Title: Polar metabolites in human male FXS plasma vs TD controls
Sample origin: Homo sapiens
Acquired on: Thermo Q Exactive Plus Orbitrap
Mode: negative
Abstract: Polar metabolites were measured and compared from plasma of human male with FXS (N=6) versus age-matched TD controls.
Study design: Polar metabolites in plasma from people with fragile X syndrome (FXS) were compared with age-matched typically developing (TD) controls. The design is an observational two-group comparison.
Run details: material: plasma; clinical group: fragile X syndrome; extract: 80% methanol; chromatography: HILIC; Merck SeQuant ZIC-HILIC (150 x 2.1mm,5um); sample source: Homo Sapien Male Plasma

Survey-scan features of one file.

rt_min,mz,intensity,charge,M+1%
8.40,107.043,3.5e5,-,-
8.40,162.066,2.9e5,-,-
8.40,187.062,2.8e5,-,-
8.40,119.024,2.3e5,-,-
8.40,177.077,2.2e5,-,-
8.40,173.082,2.1e5,-,-
8.40,213.089,1.9e5,-,-
8.40,133.040,1.9e5,-,-
8.40,160.051,1.7e5,-,-
8.40,210.078,1.6e5,-,-
8.40,190.073,1.6e5,-,-
8.40,201.078,1.4e5,-,-
8.40,156.056,1.4e5,-,-
8.40,174.040,1.3e5,-,-
8.40,205.072,1.3e5,-,-
8.40,151.039,9.6e4,-,-
8.40,161.082,9.5e4,-,-
8.40,204.051,7.4e4,-,-
8.40,149.035,6.5e4,-,-
8.40,429.027,8.7e4,-,-
8.40,670.560,7.8e4,-,-
8.40,267.066,6.9e4,-,-
8.42,99.019,1.5e5,-,-
8.43,328.973,7.4e4,-,-
8.44,94.976,1.9e5,-,-
8.47,462.068,2.3e5,-,-
8.49,150.066,6.2e5,-,-
8.49,82.040,4.9e5,-,-
8.49,164.003,4.1e5,-,-
8.49,328.992,2.9e5,-,-
8.49,86.023,2.4e5,-,-
8.49,169.975,1.7e5,-,-
8.50,337.021,4.0e5,-,-
8.50,291.241,3.0e5,-,-
8.50,369.010,2.8e5,-,-
8.50,228.990,1.8e5,-,-
8.50,670.059,1.6e5,-,-
8.50,272.033,1.5e5,-,-
8.52,105.045,5.2e5,-,-
8.52,157.097,5.1e5,-,-
8.52,82.258,4.0e5,-,-
8.52,824.088,3.4e5,-,-
8.52,203.103,3.4e5,-,-
8.52,201.088,2.8e5,-,-
8.52,698.018,2.8e5,-,-
8.52,261.073,2.8e5,-,-
8.52,621.122,2.4e5,-,-
8.52,333.039,2.2e5,-,-
8.52,143.082,1.9e5,-,-
8.52,77.296,1.7e5,-,-
8.52,233.078,8.9e4,-,-
8.52,384.988,6.9e5,-,-
8.52,662.072,2.8e5,-,-
8.52,316.053,2.0e5,-,-
8.52,274.076,1.9e5,-,-
8.52,301.035,1.8e5,-,-
8.52,348.004,1.6e5,-,-
8.52,285.041,1.4e5,-,-
8.52,540.118,1.0e5,-,-
8.54,989.108,7.8e5,1,39
8.54,73.231,7.4e5,-,-
8.54,351.050,6.2e5,-,-
8.54,72.771,5.0e5,-,-
8.54,157.021,4.8e5,-,-
8.54,159.113,3.8e5,-,-
8.54,112.984,3.7e5,-,-
8.54,486.061,3.4e5,2,82
8.54,681.050,2.4e5,-,-
8.54,163.943,2.1e5,-,-
8.54,73.230,1.9e5,-,-
8.54,97.180,1.8e5,-,-
8.54,157.086,1.3e5,-,-
8.54,163.997,1.3e5,-,-
8.54,73.342,1.2e5,-,-
8.54,651.080,3.4e5,2,69
8.54,256.002,3.2e5,-,-
8.54,496.046,2.9e5,-,-
8.54,244.001,2.8e5,-,-
8.54,283.025,2.5e5,-,-
8.54,269.009,2.4e5,-,-
8.54,257.022,1.1e5,-,-
8.56,145.037,7.4e5,-,-
8.56,369.061,5.3e5,-,-
8.56,165.009,5.0e5,-,-
8.56,123.042,3.9e5,-,-
8.56,200.995,3.4e5,-,-
8.56,187.072,2.8e5,-,-
8.56,164.939,2.8e5,-,-
8.56,166.509,2.0e5,-,-
8.56,123.044,1.7e5,-,-
8.56,82.945,1.5e5,-,-
8.57,311.020,6.2e5,-,-
8.57,254.993,4.1e5,-,-
8.57,256.014,2.0e5,-,-
8.57,667.058,1.5e5,-,-
8.57,352.015,1.0e5,-,-
8.59,156.523,3.8e5,-,-
8.59,329.224,2.6e5,-,-
8.59,168.006,1.9e5,-,-
8.59,95.024,1.6e5,-,-
8.59,94.976,1.6e5,-,-
8.61,90.026,1.1e5,-,-
8.61,267.030,7.9e4,-,-
8.61,239.035,7.8e4,-,-
8.61,291.244,3.4e5,-,-
8.61,291.052,1.7e5,-,-
8.61,352.053,9.8e4,-,-
8.63,184.062,2.6e5,-,-
8.63,189.078,2.0e5,-,-
8.63,160.051,2.0e5,-,-
8.63,225.089,1.5e5,-,-
8.63,135.030,1.2e5,-,-
8.63,229.084,8.7e4,-,-
8.64,476.084,1.4e5,-,-
8.64,617.276,1.0e5,-,-
8.64,670.560,7.6e4,-,-
8.66,185.111,1.1e5,-,-
8.66,97.180,1.0e5,-,-
8.66,171.077,7.6e4,-,-
8.66,603.261,1.1e5,-,-
8.68,447.038,2.3e5,1,20
8.68,180.033,1.6e5,-,-
8.68,291.030,1.3e5,-,-
8.70,151.062,2.5e5,-,-
8.71,282.992,7.6e4,-,-
8.73,88.039,6.9e5,-,-
8.73,122.035,5.4e5,-,-
8.73,133.051,5.3e5,-,-
8.73,108.019,4.1e5,-,-
8.73,130.050,3.6e5,-,-
8.73,120.065,3.4e5,-,-
8.73,114.018,1.9e5,-,-
8.73,138.030,1.6e5,-,-
8.73,160.051,1.6e5,-,-
8.73,116.024,1.4e5,-,-
8.73,97.039,1.3e5,-,-
8.73,133.040,1.3e5,-,-
8.73,108.056,1.2e5,-,-
8.73,96.008,1.1e5,-,-
8.73,123.019,1.1e5,-,-
8.73,164.046,1.0e5,-,-
8.73,78.973,9.9e4,-,-
8.73,200.057,9.1e4,-,-
8.73,111.055,8.7e4,-,-
8.73,157.061,8.2e4,-,-
8.73,290.100,7.6e4,-,-
8.73,126.019,6.9e4,-,-
8.73,165.066,6.4e4,-,-
8.73,607.133,2.2e5,-,-
8.75,80.964,5.0e5,-,-
8.75,94.982,2.1e5,-,-
8.75,504.126,1.6e5,-,-
8.75,160.024,9.6e4,-,-
8.75,297.244,8.1e4,-,-
8.75,148.062,7.5e4,-,-
8.75,340.022,7.4e4,-,-
8.75,109.028,7.4e4,-,-
8.75,298.156,7.0e4,-,-
8.75,266.151,6.7e4,-,-
8.75,247.039,6.4e4,-,-
8.76,315.027,4.4e5,-,-
8.76,354.001,9.9e4,-,-
8.78,177.040,1.4e5,-,-
8.78,140.071,1.0e5,-,-
8.78,94.949,8.2e4,-,-
8.78,186.040,7.5e4,-,-
8.78,97.180,6.8e4,-,-
8.78,265.148,2.7e5,-,-
8.80,166.021,6.0e5,-,-
8.80,139.006,2.7e5,-,-
8.80,94.976,2.1e5,-,-
8.80,78.760,2.0e5,-,-
8.80,132.085,1.4e5,-,-
8.80,127.039,1.3e5,-,-
8.80,120.995,1.3e5,-,-
8.80,146.024,1.1e5,-,-
8.80,248.080,9.1e4,-,-
8.80,154.086,7.5e4,-,-
8.80,199.029,7.4e4,-,-
8.80,148.032,6.8e4,-,-
8.80,354.994,5.1e5,1,25
8.80,271.052,1.6e5,-,-
8.80,351.997,9.9e4,-,-
8.82,135.944,5.1e5,-,-
8.82,297.153,3.3e5,-,-
8.82,160.061,1.9e5,-,-
8.82,175.994,1.4e5,-,-
8.82,84.942,8.1e4,-,-
8.82,126.055,7.7e4,-,-
8.82,667.062,7.3e4,-,-
8.82,133.032,6.8e4,-,-
8.82,95.012,6.7e4,-,-
8.83,315.072,1.2e5,-,-
8.83,631.091,9.6e4,-,-
8.83,315.001,7.9e4,-,-
8.83,255.100,7.8e4,-,-
8.83,314.981,7.7e4,-,-
8.85,173.008,5.6e5,-,-
8.85,356.992,3.4e5,-,-
8.85,135.011,1.5e5,-,-
